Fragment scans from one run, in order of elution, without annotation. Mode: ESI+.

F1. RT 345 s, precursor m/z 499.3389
mz=184.0706 int=999, mz=252.1418 int=519, mz=267.1155 int=493, mz=185.0787 int=479, mz=116.0813 int=359, mz=138.0692 int=359, mz=383.2277 int=359, mz=187.1555 int=346, mz=496.3313 int=320, mz=181.9483 int=293

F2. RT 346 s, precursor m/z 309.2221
mz=193.1218 int=999, mz=194.1265 int=135, mz=105.0672 int=114, mz=223.1998 int=72, mz=272.8793 int=69, mz=108.0574 int=66, mz=137.0944 int=66, mz=157.0965 int=66, mz=160.9928 int=63, mz=187.1392 int=63

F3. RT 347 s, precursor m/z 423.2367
mz=307.2630 int=999, mz=421.3427 int=231, mz=337.1034 int=152, mz=126.0567 int=146, mz=386.2041 int=146, mz=137.1316 int=140, mz=165.0038 int=140, mz=189.0286 int=140, mz=363.3530 int=140, mz=195.1234 int=134

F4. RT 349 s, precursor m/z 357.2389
mz=301.1566 int=999, mz=163.0765 int=664, mz=302.1599 int=156, mz=217.0581 int=138, mz=169.1068 int=118, mz=105.0332 int=114, mz=245.0902 int=107, mz=303.1581 int=104, mz=273.1294 int=86, mz=199.0589 int=83

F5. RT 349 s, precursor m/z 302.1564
mz=163.0752 int=999, mz=105.0342 int=560, mz=164.0767 int=288, mz=224.0738 int=107, mz=106.0381 int=95, mz=225.1465 int=91, mz=103.0754 int=87, mz=182.0421 int=87, mz=222.1939 int=83, mz=156.1485 int=79

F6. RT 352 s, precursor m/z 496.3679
mz=184.0717 int=999, mz=104.1071 int=938, mz=125.0007 int=706, mz=478.3245 int=620, mz=185.0780 int=310, mz=493.3280 int=275, mz=155.1002 int=250, mz=459.3529 int=250, mz=199.1290 int=207, mz=133.0853 int=198

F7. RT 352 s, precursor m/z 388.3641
mz=283.2617 int=999, mz=132.1009 int=465, mz=271.7997 int=314, mz=207.1135 int=302, mz=284.2738 int=244, mz=297.0825 int=244, mz=385.2475 int=244, mz=197.0611 int=232, mz=200.2162 int=232, mz=209.1212 int=232

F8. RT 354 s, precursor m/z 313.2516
mz=105.0316 int=999, mz=149.0597 int=951, mz=306.0241 int=451, mz=295.1358 int=435, mz=251.2049 int=419, mz=280.2754 int=403, mz=93.0784 int=387, mz=150.0660 int=387, mz=248.2046 int=371, mz=261.2172 int=371

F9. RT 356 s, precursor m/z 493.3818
mz=484.8401 int=999, mz=485.3376 int=779, mz=487.3134 int=459, mz=490.3439 int=250, mz=487.8146 int=205, mz=491.3524 int=205, mz=414.7627 int=153, mz=477.2260 int=142, mz=485.8434 int=138, mz=417.7400 int=134

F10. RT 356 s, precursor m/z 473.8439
mz=462.8250 int=999, mz=463.3293 int=666, mz=465.3053 int=448, mz=471.8423 int=340, mz=177.1127 int=269, mz=406.2459 int=269, mz=243.1513 int=259, mz=471.3383 int=243, mz=465.8071 int=211, mz=454.3132 int=199

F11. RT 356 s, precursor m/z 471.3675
mz=462.8273 int=999, mz=463.3287 int=726, mz=465.8057 int=561, mz=465.3019 int=448, mz=392.7439 int=207, mz=243.1564 int=188, mz=185.1927 int=174, mz=297.1819 int=174, mz=133.0851 int=160, mz=229.2148 int=160

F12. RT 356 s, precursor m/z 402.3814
mz=283.2629 int=999, mz=284.2673 int=151

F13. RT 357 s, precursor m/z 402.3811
mz=283.2630 int=999, mz=284.2656 int=202

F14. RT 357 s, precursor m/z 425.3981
mz=322.3100 int=999, mz=323.3144 int=345, mz=229.2158 int=126, mz=423.3296 int=97, mz=133.0845 int=89, mz=208.1389 int=61, mz=177.1121 int=57, mz=283.1766 int=50, mz=131.1086 int=48, mz=185.1908 int=45

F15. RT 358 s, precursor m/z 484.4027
mz=467.3557 int=999, mz=177.1125 int=502, mz=468.3605 int=340, mz=327.2003 int=322, mz=133.0859 int=301, mz=229.2132 int=162, mz=469.3625 int=135, mz=273.2456 int=128, mz=240.1461 int=123, mz=185.1903 int=121

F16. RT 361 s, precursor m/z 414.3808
mz=309.2781 int=999, mz=132.1029 int=920, mz=114.0893 int=323, mz=370.1831 int=323, mz=133.1066 int=274, mz=352.1877 int=274, mz=225.0602 int=264, mz=168.1156 int=245, mz=150.1382 int=235, mz=163.1442 int=235

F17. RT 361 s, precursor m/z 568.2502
mz=149.0602 int=999, mz=341.1011 int=827, mz=193.0848 int=785, mz=105.0334 int=312, mz=194.0877 int=147, mz=342.1021 int=132, mz=150.0637 int=128, mz=106.0362 int=97, mz=336.8738 int=62, mz=267.1623 int=57

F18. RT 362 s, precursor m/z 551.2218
mz=149.0596 int=999, mz=193.0872 int=385, mz=105.0332 int=316, mz=150.0634 int=197, mz=194.0875 int=185, mz=386.1342 int=98, mz=341.0948 int=96, mz=548.3766 int=93, mz=385.1284 int=81, mz=219.1668 int=75

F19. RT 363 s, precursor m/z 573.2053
mz=365.1331 int=999, mz=227.1369 int=561, mz=571.3921 int=534, mz=149.0245 int=520, mz=193.0463 int=452, mz=233.0747 int=452, mz=383.2292 int=452, mz=145.0900 int=424, mz=213.1194 int=329, mz=431.1256 int=329

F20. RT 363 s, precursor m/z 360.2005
mz=163.0753 int=999, mz=105.0335 int=306, mz=164.0782 int=107

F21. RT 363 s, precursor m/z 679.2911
mz=365.1347 int=999, mz=337.1051 int=430, mz=366.1380 int=406, mz=338.1111 int=194, mz=367.1438 int=125, mz=284.0998 int=97, mz=208.1537 int=83, mz=287.1844 int=83, mz=193.1277 int=80, mz=316.1619 int=80

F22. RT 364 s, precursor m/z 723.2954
mz=381.1099 int=999, mz=382.1107 int=483, mz=383.1087 int=137, mz=384.1170 int=51, mz=255.0355 int=45, mz=340.1878 int=45, mz=442.7195 int=45

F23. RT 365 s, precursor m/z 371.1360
mz=163.0755 int=999, mz=105.0326 int=810, mz=369.1418 int=142, mz=164.0764 int=136, mz=310.0939 int=136, mz=253.0184 int=129, mz=369.2614 int=122, mz=214.9852 int=119, mz=293.0272 int=109, mz=368.1454 int=103

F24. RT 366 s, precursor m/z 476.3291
mz=191.1065 int=999, mz=309.2052 int=422, mz=135.0795 int=301, mz=192.1106 int=191, mz=173.0972 int=113, mz=253.1426 int=95, mz=323.1647 int=95, mz=161.0950 int=79, mz=107.0498 int=77, mz=132.1016 int=67

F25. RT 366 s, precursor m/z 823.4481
mz=481.2568 int=999, mz=482.2588 int=350, mz=365.1374 int=340, mz=366.1389 int=164, mz=105.0325 int=77, mz=482.3254 int=63, mz=483.2596 int=56, mz=481.0862 int=52, mz=527.0502 int=52, mz=184.0721 int=51

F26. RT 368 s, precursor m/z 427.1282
mz=309.2804 int=999, mz=310.2821 int=206, mz=137.1270 int=147, mz=409.3130 int=132, mz=267.1945 int=113, mz=399.1036 int=113, mz=144.1049 int=108, mz=169.1224 int=108, mz=425.3158 int=108, mz=99.0470 int=103

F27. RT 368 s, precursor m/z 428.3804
mz=309.2797 int=999, mz=426.3577 int=314, mz=310.2836 int=231, mz=177.1637 int=109, mz=107.0829 int=105, mz=243.1595 int=105, mz=387.2325 int=105, mz=111.1209 int=96, mz=125.1276 int=96, mz=181.0991 int=96

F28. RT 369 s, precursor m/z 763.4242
mz=421.2338 int=999, mz=422.2339 int=162, mz=365.1360 int=154, mz=321.1430 int=65, mz=221.0556 int=58, mz=146.9833 int=49

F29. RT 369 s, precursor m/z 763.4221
mz=421.2323 int=999, mz=422.2368 int=220, mz=365.1348 int=188, mz=366.1405 int=87, mz=437.0834 int=79, mz=423.2381 int=73, mz=321.1401 int=62, mz=221.0533 int=46, mz=423.0924 int=44

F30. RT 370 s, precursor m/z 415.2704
mz=191.1071 int=999, mz=265.1783 int=509, mz=397.3035 int=288, mz=173.0945 int=201, mz=159.0771 int=178, mz=147.0800 int=174, mz=176.1003 int=150, mz=105.0686 int=138, mz=163.0717 int=134, mz=398.3070 int=107

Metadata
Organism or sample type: Homo sapiens
MS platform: maXis
Study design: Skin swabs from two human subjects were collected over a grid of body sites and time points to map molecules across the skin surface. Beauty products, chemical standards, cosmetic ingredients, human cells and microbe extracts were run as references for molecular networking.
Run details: material: skin swab
Project: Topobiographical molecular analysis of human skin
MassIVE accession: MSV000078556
